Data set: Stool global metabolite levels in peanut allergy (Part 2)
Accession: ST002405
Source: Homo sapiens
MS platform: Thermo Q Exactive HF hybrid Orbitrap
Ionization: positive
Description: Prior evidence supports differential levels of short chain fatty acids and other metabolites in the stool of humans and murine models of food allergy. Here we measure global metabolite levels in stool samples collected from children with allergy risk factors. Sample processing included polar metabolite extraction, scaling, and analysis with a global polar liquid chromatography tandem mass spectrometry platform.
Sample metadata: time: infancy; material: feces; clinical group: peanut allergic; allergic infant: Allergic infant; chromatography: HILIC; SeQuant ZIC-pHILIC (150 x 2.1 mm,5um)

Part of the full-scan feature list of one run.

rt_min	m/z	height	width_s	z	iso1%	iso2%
0.16	131.118	1.1e6	8	1	2	-
0.16	354.284	2.3e5	12	-	-	-
0.16	130.160	1.6e5	8	-	-	-
0.19	72.082	3.9e5	150	-	-	-
0.21	171.150	5.8e5	33	1	3	-
0.21	151.097	1.7e5	10	-	-	-
0.21	168.124	1.5e5	9	-	-	-
0.24	123.056	1.6e5	13	-	-	-
0.29	128.071	2.0e5	27	-	-	-
1.02	338.341	1.5e5	49	-	-	-
1.29	81.054	1.9e5	157	-	-	-
1.52	74.061	1.4e5	94	-	-	-
1.54	139.018	2.0e5	140	-	-	-
1.88	135.102	9.4e5	153	-	-	-
2.08	168.946	6.5e5	134	-	-	-
2.17	146.981	5.7e5	153	-	-	-
2.37	163.133	3.5e5	151	-	-	-
2.44	152.128	3.0e5	143	-	-	-
2.48	89.108	5.8e5	150	1	2	-
2.57	234.078	3.1e5	36	1	3	-
2.67	171.113	6.3e5	153	1	4	-
2.80	283.264	9.3e5	14	1	6	-
2.82	174.128	6.1e5	10	1	8	-
2.82	300.200	1.7e5	10	2	27	-
2.85	318.301	1.1e6	10	1	12	-
2.85	297.243	3.9e5	10	-	-	-
2.85	377.197	2.9e5	12	-	-	-
2.85	338.342	2.5e5	18	1	19	-
2.85	327.233	2.3e5	10	1	20	-
2.87	393.287	3.7e5	10	-	-	-
2.87	259.191	3.3e5	8	-	-	-
2.87	295.227	2.7e5	12	-	-	-
2.87	314.270	2.4e5	10	-	-	-
2.87	378.265	2.4e5	10	1	18	-
2.87	279.233	2.3e5	10	-	-	-
2.87	279.160	1.7e5	8	-	-	-
2.87	330.264	1.4e5	12	-	-	-
2.87	165.092	1.4e5	13	-	-	-
2.90	387.181	5.2e5	5	1	13	-
2.90	351.181	4.1e5	8	1	25	-
2.90	299.139	2.6e5	10	-	-	-
2.90	394.224	2.0e5	12	-	-	-
2.90	272.201	1.5e5	10	-	-	-
2.93	532.331	1.1e6	24	-	-	-
2.93	534.347	7.4e5	13	-	-	-
2.93	405.210	3.4e5	18	-	-	-
2.93	368.206	3.2e5	16	-	-	-
2.93	718.775	2.5e5	15	-	-	-
2.93	448.254	1.7e5	7	-	-	-
2.96	387.180	3.2e5	16	1	22	-
2.96	463.248	2.5e5	11	-	-	-
2.96	980.593	2.2e5	26	-	-	-
2.99	958.582	5.7e5	24	2	121	-
2.99	232.170	2.5e5	13	-	-	-
2.99	554.597	2.4e5	8	-	-	-
2.99	566.682	2.1e5	10	-	-	-
2.99	685.416	1.6e5	8	-	-	-
2.99	587.277	1.5e5	14	-	-	-
3.03	499.311	9.6e5	10	-	-	-
3.03	553.840	8.8e5	23	2	75	-
3.03	674.747	8.0e5	20	-	-	-
3.03	660.415	6.4e5	12	-	-	-
3.03	689.423	6.0e5	21	-	-	-
3.03	597.367	5.0e5	19	1	24	-
3.03	555.353	4.7e5	21	2	41	-
3.03	499.565	4.5e5	14	-	-	-
3.03	575.853	4.0e5	11	-	-	-
3.03	894.043	3.8e5	12	-	-	-
3.03	597.362	3.7e5	20	1	33	-
3.03	521.325	3.4e5	12	-	-	-
3.03	486.955	2.9e5	6	-	-	-
3.03	690.098	2.9e5	19	-	-	-
3.03	431.311	2.8e5	15	-	-	-
3.03	733.117	2.0e5	19	-	-	-
3.03	661.078	1.7e5	13	-	-	-
3.03	107.881	1.7e5	13	-	-	-
3.06	645.731	1.1e6	30	-	-	-
3.06	912.537	9.4e5	24	1	53	-
3.06	510.572	5.5e5	24	-	-	-
3.06	492.969	4.2e5	26	-	-	-
3.06	660.743	3.7e5	17	-	-	-
3.06	718.445	3.3e5	10	-	-	-
3.06	806.495	3.2e5	14	-	-	-
3.06	488.558	2.8e5	17	-	-	-
3.06	596.031	2.5e5	12	-	-	-
3.06	599.380	2.0e5	20	-	-	-
3.06	589.683	1.8e5	27	3	106	-
3.06	481.281	1.8e5	12	-	-	-
3.09	511.330	8.7e5	24	2	63	-
3.09	893.542	8.7e5	22	-	-	-
3.09	533.340	7.3e5	24	2	60	-
3.09	673.909	5.8e5	9	-	-	-
3.09	573.023	5.5e5	26	-	-	-
3.09	521.983	5.3e5	12	3	81	-
3.09	703.765	5.1e5	13	3	111	-
3.09	602.379	4.9e5	32	-	-	-
3.09	532.833	4.5e5	17	-	-	-
3.09	516.313	4.0e5	6	3	76	-
3.09	580.690	3.2e5	14	-	-	-
3.09	619.376	3.0e5	19	-	-	-
3.09	510.632	2.8e5	30	3	113	-
3.09	537.329	2.7e5	19	-	-	-
3.09	663.900	2.6e5	8	-	-	-
3.09	565.853	2.1e5	15	-	-	-
3.09	560.667	2.0e5	26	-	-	-
3.12	466.288	1.0e6	28	-	-	-
3.12	871.531	1.0e6	41	-	-	-
3.12	916.567	8.8e5	21	1	47	-
3.12	674.752	8.6e5	13	3	77	-
3.12	575.350	8.0e5	22	2	57	-
3.12	717.937	7.7e5	32	2	62	-
3.12	828.004	7.5e5	20	-	-	-
3.12	536.662	6.2e5	15	-	-	-
3.12	689.091	5.6e5	24	3	86	-
3.12	956.564	5.3e5	17	1	55	-
3.12	454.952	4.5e5	20	-	-	-
3.12	960.596	4.3e5	13	-	-	-
3.12	551.667	4.0e5	19	-	-	-
3.12	669.165	3.8e5	28	-	-	-
3.12	434.758	3.6e5	13	-	-	-
3.12	300.159	3.5e5	9	-	-	-
3.12	646.404	3.5e5	17	-	-	-
3.12	641.884	3.4e5	19	-	-	-
3.12	597.864	3.4e5	24	-	-	-
3.12	402.767	3.1e5	11	-	-	-
3.12	496.291	2.6e5	26	-	-	-
3.12	575.004	2.4e5	17	-	-	-
3.12	543.590	2.4e5	26	-	-	-
3.12	575.013	1.8e5	26	-	-	-
3.15	454.284	9.8e5	28	-	-	-
3.15	484.637	7.2e5	11	-	-	-
3.15	551.340	5.8e5	17	-	-	-
3.15	872.031	5.0e5	19	-	-	-
3.15	348.723	4.5e5	26	-	-	-
3.15	392.748	4.2e5	16	-	-	-
3.15	619.381	3.9e5	18	-	-	-
3.15	501.632	3.9e5	30	-	-	-
3.15	521.579	3.9e5	22	-	-	-
3.15	531.654	3.6e5	13	-	-	-
3.15	326.160	3.5e5	13	-	-	-
3.15	477.961	3.4e5	17	-	-	-
3.15	481.618	3.4e5	11	-	-	-
3.15	646.398	3.3e5	17	-	-	-
3.15	707.927	3.2e5	18	2	101	-
3.15	530.981	3.1e5	19	-	-	-
3.15	414.762	2.9e5	11	-	-	-
3.15	812.500	2.8e5	28	3	153	-
3.15	577.365	2.7e5	21	-	-	-
3.15	667.908	2.7e5	19	-	-	-
3.15	502.638	2.2e5	15	-	-	-
3.15	610.041	2.2e5	21	-	-	-
3.15	590.356	1.4e5	13	-	-	-
3.18	370.736	6.7e5	13	-	-	-
3.18	412.747	6.6e5	11	2	47	-
3.18	654.414	5.8e5	7	-	-	-
3.18	521.988	5.6e5	24	3	77	-
3.18	507.309	5.0e5	19	3	80	-
3.18	647.151	4.5e5	9	-	-	-
3.18	668.913	4.4e5	14	2	81	-
3.18	587.703	4.1e5	23	-	-	-
3.18	516.641	3.9e5	15	-	-	-
3.18	554.658	3.8e5	9	-	-	-
3.18	783.816	3.6e5	24	3	85	-
3.18	753.794	3.5e5	11	3	115	-
3.18	724.447	3.3e5	13	-	-	-
3.18	555.358	3.2e5	11	-	-	-
3.18	552.008	3.0e5	7	-	-	-
3.18	392.751	2.9e5	16	-	-	-
3.18	456.772	2.6e5	15	-	-	-
3.18	545.664	2.3e5	12	-	-	-
3.18	478.629	1.5e5	14	-	-	-
3.18	77.944	1.5e5	17	-	-	-
3.21	607.874	7.1e5	16	-	-	-
3.21	873.545	6.1e5	22	-	-	-
3.21	543.672	5.9e5	26	-	-	-
3.21	492.635	5.9e5	14	-	-	-
3.21	566.009	3.8e5	16	-	-	-
3.21	709.768	3.2e5	16	3	87	-
3.21	225.197	2.8e5	9	-	-	-
3.21	729.935	2.8e5	20	2	93	-
3.21	610.033	2.6e5	14	-	-	-
3.21	886.210	2.5e5	9	-	-	-
3.21	96.228	2.2e5	13	-	-	-
3.24	616.720	7.4e5	20	-	-	-
3.24	510.319	6.8e5	16	2	54	-
3.24	658.163	6.7e5	12	2	43	-
3.24	390.733	6.3e5	14	-	-	-
3.24	869.515	5.9e5	22	-	-	-
3.24	536.996	5.4e5	28	-	-	-
3.24	797.820	4.7e5	18	3	160	-
3.24	629.884	4.6e5	20	-	-	-
3.24	679.414	4.2e5	22	2	90	-
3.24	501.968	3.6e5	28	-	-	-
3.24	796.478	3.6e5	12	-	-	-
3.24	371.209	3.4e5	16	-	-	-
3.24	842.182	3.3e5	20	3	92	-
3.24	702.184	3.1e5	17	-	-	-
3.24	613.340	3.1e5	11	-	-	-
3.24	446.793	3.0e5	20	-	-	-
3.24	346.708	2.8e5	17	-	-	-
3.24	723.435	2.7e5	13	-	-	-
3.24	686.407	2.5e5	17	-	-	-
3.24	544.010	2.3e5	9	-	-	-
3.24	620.379	2.3e5	21	-	-	-
3.24	625.392	2.3e5	24	-	-	-
3.24	782.139	1.7e5	32	-	-	-
3.27	531.830	1.0e6	9	-	-	-
3.27	695.927	1.0e6	30	-	-	-
3.27	761.971	8.0e5	16	-	-	-
3.27	454.619	7.8e5	26	-	-	-
3.27	569.316	4.8e5	11	-	-	-
3.27	647.404	4.7e5	13	-	-	-
3.27	680.427	4.5e5	16	-	-	-
3.27	690.928	4.2e5	15	2	81	-
3.27	724.778	3.9e5	14	-	-	-
3.27	739.118	3.9e5	22	-	-	-
3.27	768.472	3.4e5	20	3	145	-
3.27	856.521	3.3e5	22	-	-	-
3.27	493.302	3.2e5	18	-	-	-
3.27	701.932	3.0e5	20	-	-	-
3.27	382.133	2.8e5	9	-	-	-
3.27	613.881	2.8e5	14	2	98	-
3.30	558.019	1.1e6	13	3	52	-
3.30	496.305	9.6e5	17	2	49	-
3.30	299.139	8.2e5	15	-	-	-
3.30	575.354	7.3e5	28	-	-	-
3.30	333.207	5.6e5	20	-	-	-
3.30	651.897	5.4e5	30	-	-	-
3.30	783.147	5.4e5	22	1	57	-
3.30	752.453	4.2e5	13	-	-	-
3.30	680.171	4.1e5	20	-	-	-
3.30	636.143	3.9e5	32	-	-	-
3.30	657.907	3.0e5	24	2	123	-
3.30	619.864	3.0e5	13	-	-	-
3.30	485.268	2.7e5	13	-	-	-
3.30	595.697	2.7e5	28	-	-	-
3.30	89.059	2.3e5	24	-	-	-
3.30	331.166	2.2e5	28	-	-	-
3.30	426.247	2.1e5	22	-	-	-
3.33	585.358	7.9e5	24	2	55	-
3.33	717.943	7.9e5	20	-	-	-
3.33	812.835	5.3e5	12	-	-	-
3.33	368.720	5.2e5	12	-	-	-
3.33	841.851	3.5e5	13	-	-	-
3.33	783.985	3.5e5	24	-	-	-
3.33	827.172	3.3e5	25	-	-	-
3.33	507.313	3.2e5	9	-	-	-
3.33	762.473	3.0e5	9	-	-	-
3.33	827.844	2.9e5	26	-	-	-
3.33	619.875	2.8e5	21	-	-	-
3.33	545.996	2.8e5	17	-	-	-
3.33	547.334	2.4e5	13	-	-	-
3.33	567.337	2.4e5	9	-	-	-
3.33	724.199	2.3e5	19	-	-	-
3.33	668.411	2.0e5	13	-	-	-
3.33	107.886	1.7e5	20	-	-	-
3.36	607.375	1.1e6	28	-	-	-
3.36	405.264	8.3e5	7	-	-	-
3.36	517.304	6.2e5	9	-	-	-
3.36	555.311	6.1e5	15	-	-	-
3.36	474.292	5.4e5	21	2	53	-
3.36	482.349	4.0e5	21	-	-	-
3.36	344.189	3.3e5	13	-	-	-
3.36	636.394	3.1e5	13	-	-	-
3.36	767.459	3.0e5	14	-	-	-
3.36	319.129	2.9e5	9	-	-	-
3.36	451.342	2.9e5	8	-	-	-
3.36	641.876	2.8e5	15	-	-	-
3.36	481.261	2.6e5	9	-	-	-
3.36	387.254	2.1e5	17	-	-	-
3.36	439.608	1.7e5	28	-	-	-
3.39	468.369	1.1e6	13	-	-	-
3.39	333.145	7.1e5	12	-	-	-
3.39	553.295	6.5e5	17	-	-	-
3.39	452.278	4.2e5	17	-	-	-
3.39	354.203	3.6e5	14	-	-	-
3.39	543.206	3.6e5	11	-	-	-
3.39	536.657	3.0e5	15	-	-	-
3.39	635.388	2.6e5	19	-	-	-
3.39	408.252	2.3e5	13	-	-	-
3.39	498.342	2.2e5	13	-	-	-
3.39	504.321	1.9e5	15	-	-	-
3.43	405.265	9.0e5	8	-	-	-
3.43	221.075	6.1e5	15	-	-	-
3.43	496.306	6.0e5	10	2	78	-
3.43	454.353	4.9e5	13	-	-	-
3.43	660.412	3.9e5	10	-	-	-
3.43	769.138	3.7e5	12	-	-	-
3.43	566.338	3.0e5	13	-	-	-
3.43	531.310	1.9e5	13	-	-	-
3.46	761.964	4.7e5	17	-	-	-
3.46	739.949	3.9e5	17	-	-	-
3.46	541.336	3.0e5	14	-	-	-
3.46	393.152	2.9e5	12	-	-	-
3.46	179.064	2.8e5	12	-	-	-
3.46	556.312	1.6e5	24	-	-	-
3.49	428.249	8.3e5	14	1	18	-
3.49	484.363	4.5e5	12	-	-	-
3.49	245.187	3.7e5	10	-	-	-
3.49	673.920	3.7e5	6	-	-	-
3.49	157.134	3.1e5	8	-	-	-
3.49	483.296	3.0e5	15	-	-	-
3.49	506.315	2.9e5	8	-	-	-
3.49	527.322	2.8e5	15	-	-	-
3.49	159.113	2.2e5	12	-	-	-
3.49	622.365	2.1e5	12	-	-	-
3.49	549.335	2.0e5	16	-	-	-
3.49	386.238	2.0e5	10	-	-	-
3.49	271.165	1.9e5	10	-	-	-
3.49	689.089	1.8e5	29	-	-	-
3.49	467.337	1.7e5	8	-	-	-
3.52	813.550	7.0e5	10	-	-	-
3.52	814.556	5.8e5	8	-	-	-
3.52	534.313	4.5e5	10	-	-	-
3.52	289.107	4.1e5	8	-	-	-
3.52	462.290	3.9e5	12	-	-	-
3.52	461.281	3.4e5	12	-	-	-
3.52	578.337	3.3e5	10	-	-	-
3.52	283.175	2.9e5	8	-	-	-
3.52	335.237	2.9e5	8	-	-	-
3.52	601.265	2.7e5	12	-	-	-
3.52	384.222	2.2e5	12	-	-	-
3.52	825.493	2.1e5	8	-	-	-
3.52	156.139	2.1e5	17	-	-	-
3.52	406.295	2.0e5	13	-	-	-
3.52	505.310	1.9e5	16	2	79	-
3.52	327.201	1.6e5	10	-	-	-
3.56	571.306	7.8e5	8	-	-	-
3.56	815.567	6.6e5	8	-	-	-
3.56	418.264	6.0e5	10	-	-	-
3.56	184.061	5.6e5	18	-	-	-
3.56	231.171	5.4e5	19	-	-	-
3.56	374.239	5.3e5	8	-	-	-
3.56	490.287	4.5e5	12	-	-	-
3.56	257.150	4.2e5	8	-	-	-
3.56	292.158	4.1e5	10	-	-	-
3.56	475.248	3.4e5	8	-	-	-
3.56	805.994	3.1e5	22	-	-	-
3.56	368.219	2.7e5	8	-	-	-
3.56	573.318	2.5e5	11	-	-	-
3.56	360.183	2.4e5	8	-	-	-
3.56	416.249	2.3e5	10	-	-	-
3.56	395.245	2.2e5	16	-	-	-
3.56	391.284	2.1e5	8	-	-	-
3.56	798.488	1.9e5	13	-	-	-
3.56	302.208	1.8e5	21	-	-	-
3.56	439.771	1.4e5	13	-	-	-
3.59	239.149	8.2e5	16	-	-	-
3.59	805.492	8.0e5	17	-	-	-
3.59	446.260	5.0e5	11	-	-	-
3.59	817.582	3.4e5	8	-	-	-
3.59	416.301	3.3e5	11	-	-	-
3.59	386.200	2.7e5	19	-	-	-
3.59	330.212	1.6e5	16	-	-	-
3.59	222.113	1.4e5	21	-	-	-
3.62	628.887	1.1e6	30	-	-	-
3.62	513.300	9.3e5	14	-	-	-
3.62	145.134	2.5e5	8	-	-	-
3.62	589.317	2.0e5	13	-	-	-
3.62	470.348	2.0e5	16	-	-	-
3.62	347.161	1.8e5	14	-	-	-
3.62	362.199	1.7e5	14	-	-	-
3.65	487.284	3.5e5	23	-	-	-
3.65	489.300	3.0e5	16	1	29	-
3.65	425.241	2.8e5	22	-	-	-
3.65	534.291	1.9e5	29	-	-	-
3.68	292.174	5.8e5	24	-	-	-
3.68	523.246	5.1e5	74	-	-	-
3.68	630.721	3.9e5	40	-	-	-
3.68	259.096	2.6e5	28	-	-	-
3.68	180.102	2.4e5	16	-	-	-
3.68	229.191	2.3e5	26	-	-	-
3.71	601.041	8.8e5	34	-	-	-
3.71	440.300	7.9e5	34	-	-	-
3.71	513.301	7.1e5	13	-	-	-
3.71	490.275	3.3e5	26	1	35	-
3.71	259.097	2.4e5	22	-	-	-
3.71	88.076	2.4e5	17	-	-	-
3.71	674.745	1.9e5	24	-	-	-
3.71	466.196	1.7e5	14	-	-	-
3.71	485.268	1.6e5	8	-	-	-
3.71	144.066	1.6e5	19	-	-	-
3.71	173.075	1.5e5	12	-	-	-
3.74	528.332	7.7e5	15	-	-	-
3.74	146.060	2.4e5	12	-	-	-
3.74	425.237	2.0e5	29	-	-	-
3.74	236.184	1.7e5	36	-	-	-
3.74	374.240	1.6e5	8	-	-	-
3.76	528.668	3.1e5	26	-	-	-
3.76	380.134	2.8e5	25	-	-	-
3.76	117.103	2.4e5	17	-	-	-
3.76	208.097	2.4e5	24	-	-	-
3.76	489.302	1.9e5	8	-	-	-
3.76	463.284	1.7e5	25	-	-	-
3.79	601.375	8.3e5	37	-	-	-
3.79	572.359	6.2e5	24	-	-	-
3.79	229.154	6.1e5	47	1	15	-
3.79	499.315	2.2e5	35	-	-	-
3.79	446.262	1.8e5	13	-	-	-
3.82	212.149	1.1e6	20	-	-	-
